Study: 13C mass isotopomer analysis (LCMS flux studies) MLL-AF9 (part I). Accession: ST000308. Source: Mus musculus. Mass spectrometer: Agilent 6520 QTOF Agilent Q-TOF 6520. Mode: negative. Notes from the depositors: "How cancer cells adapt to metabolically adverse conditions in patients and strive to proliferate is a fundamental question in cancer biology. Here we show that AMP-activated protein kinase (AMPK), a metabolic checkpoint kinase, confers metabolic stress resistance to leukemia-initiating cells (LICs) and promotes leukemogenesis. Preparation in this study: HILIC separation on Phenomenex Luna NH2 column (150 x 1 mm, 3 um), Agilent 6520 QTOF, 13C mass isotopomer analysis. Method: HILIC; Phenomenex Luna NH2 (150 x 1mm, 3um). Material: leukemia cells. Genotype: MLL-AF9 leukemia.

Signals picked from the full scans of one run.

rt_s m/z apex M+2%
94 248.042 2.8e3 -
94 261.055 2.5e3 -
94 316.063 2.1e3 -
94 502.246 2.1e3 -
94 174.955 1.9e3 -
94 425.094 1.7e3 -
94 459.197 1.4e3 -
94 663.345 1.4e3 -
94 402.140 1.3e3 -
94 420.147 1.3e3 -
95 389.122 3.4e3 -
95 372.134 2.5e3 -
95 304.065 1.8e3 -
95 346.095 1.7e3 -
95 315.112 1.5e3 -
95 500.241 1.4e3 -
95 359.107 1.2e3 -
95 484.236 1.2e3 -
95 129.093 1.2e3 -
96 390.130 3.1e3 -
96 288.067 2.7e3 -
96 260.919 2.2e3 -
96 333.105 2.1e3 -
96 196.902 2.1e3 -
96 209.934 2.1e3 -
96 460.223 1.5e3 -
96 543.276 1.4e3 -
96 545.276 1.2e3 -
96 257.817 1.1e3 -
96 319.091 1.1e3 -
97 234.922 4.5e3 -
97 317.094 2.7e3 -
97 303.077 2.6e3 -
97 270.939 2.2e3 -
97 195.032 2.1e3 -
97 160.841 2.1e3 -
97 162.838 2.1e3 -
97 431.173 2.1e3 -
97 310.900 2.0e3 -
97 306.072 2.0e3 -
97 486.248 2.0e3 -
97 513.289 1.9e3 -
97 332.097 1.9e3 -
97 215.032 1.9e3 -
97 360.139 1.4e3 -
97 466.140 1.3e3 -
97 417.177 1.2e3 -
97 174.987 1.2e3 -
98 233.924 4.4e3 -
98 470.254 3.6e3 -
98 136.936 3.5e3 -
98 141.017 3.3e3 -
98 292.891 3.2e3 -
98 314.905 2.7e3 -
98 130.888 2.7e3 -
98 214.913 2.5e3 -
98 159.844 2.4e3 -
98 128.894 2.2e3 -
98 364.887 2.1e3 -
98 311.908 2.1e3 -
98 640.277 2.0e3 -
98 356.993 2.0e3 -
98 415.175 1.9e3 -
98 489.281 1.9e3 -
98 313.907 1.8e3 -
98 331.918 1.6e3 -
98 168.913 1.5e3 -
98 329.921 1.4e3 -
98 527.273 1.3e3 -
98 358.157 1.3e3 -
98 580.257 1.2e3 -
99 192.957 4.3e3 -
99 636.243 3.5e3 -
99 670.222 2.9e3 -
99 161.841 2.7e3 -
99 134.892 2.3e3 -
99 173.957 2.2e3 -
100 141.015 2.6e3 -
100 148.863 1.9e3 -
100 197.807 1.6e3 -
100 194.953 1.5e3 -
101 195.810 1.1e3 -
103 472.246 2.5e3 -
103 447.201 1.9e3 -
104 648.265 2.7e3 -
104 684.241 2.3e3 -
104 686.238 1.8e3 -
104 695.560 1.6e3 -
104 458.227 1.4e3 -
105 723.593 4.3e3 -
105 607.287 3.7e3 -
105 650.268 1.3e3 -
105 388.831 1.1e3 -
106 471.252 2.8e3 -
106 496.256 2.2e3 -
106 501.261 2.2e3 99
106 517.271 1.9e3 -
106 425.292 1.3e3 -
106 531.286 1.2e3 -
107 489.275 2.1e3 -
107 724.589 2.0e3 -
107 271.098 1.7e3 -
107 553.262 1.3e3 -
108 374.246 2.6e3 -
108 529.287 2.0e3 -
108 444.236 1.9e3 -
108 808.576 1.6e3 -
109 621.319 1.9e3 -
109 571.312 1.8e3 -
109 697.329 1.6e3 -
109 509.349 1.4e3 -
109 500.259 1.4e3 -
109 429.311 1.2e3 -
110 439.285 3.9e3 -
110 585.340 2.1e3 -
110 792.577 1.5e3 -
110 385.259 1.4e3 -
110 299.259 1.3e3 -
110 459.216 1.1e3 -
110 531.301 1.1e3 -
111 437.289 3.7e3 -
111 375.273 3.5e3 -
111 603.475 2.4e3 -
111 381.251 2.2e3 -
111 608.291 1.5e3 -
111 206.161 1.5e3 -
111 406.295 1.2e3 -
112 519.108 3.5e3 54
112 733.568 1.9e3 -
112 609.286 1.8e3 -
112 530.299 1.8e3 -
112 652.547 1.8e3 -
112 516.287 1.6e3 -
112 533.125 1.5e3 -
112 479.366 1.3e3 -
112 343.164 1.3e3 -
112 729.410 1.2e3 -
113 439.285 3.9e3 -
113 416.305 3.6e3 -
113 413.248 3.3e3 -
113 297.243 2.1e3 -
113 459.334 2.0e3 -
113 371.277 1.9e3 -
113 361.259 1.9e3 -
113 613.354 1.6e3 -
113 466.305 1.5e3 -
113 333.225 1.4e3 -
114 435.289 4.2e3 -
114 743.524 2.9e3 -
114 776.561 2.2e3 -
114 724.485 2.1e3 -
114 281.246 1.7e3 -
114 771.506 1.5e3 -
114 425.150 1.4e3 -
114 447.351 1.3e3 -
114 219.174 1.2e3 -
115 463.323 3.3e3 -
115 392.290 3.2e3 -
115 778.577 2.9e3 -
115 808.587 2.5e3 -
115 517.280 2.1e3 -
115 724.491 2.0e3 -
115 792.568 1.9e3 -
115 744.544 1.6e3 -
115 852.639 1.4e3 -
116 768.553 3.7e3 -
116 830.619 3.2e3 61
116 804.603 2.1e3 -
116 441.270 1.8e3 -
116 723.474 1.3e3 -
116 580.346 1.2e3 -
117 873.702 2.9e3 -
117 871.692 2.6e3 -
117 781.572 1.5e3 -
118 874.693 2.0e3 -
118 623.576 1.4e3 -
118 429.317 1.3e3 -
119 539.321 4.1e3 -
119 832.621 1.9e3 -
119 772.576 1.7e3 -
119 858.628 1.6e3 80
119 311.293 1.5e3 -
119 866.675 1.2e3 -
119 453.175 1.1e3 -
119 805.607 1.1e3 -
120 711.458 3.6e3 -
120 509.359 2.7e3 47
120 793.308 2.7e3 40
120 676.542 2.3e3 -
120 834.617 2.1e3 -
120 427.349 1.8e3 -
120 477.351 1.7e3 -
120 792.582 1.7e3 -
120 479.349 1.6e3 -
120 433.141 1.4e3 -
120 783.637 1.4e3 -
120 569.361 1.3e3 -
120 554.337 1.3e3 -
120 438.294 1.2e3 -
120 777.585 1.2e3 -
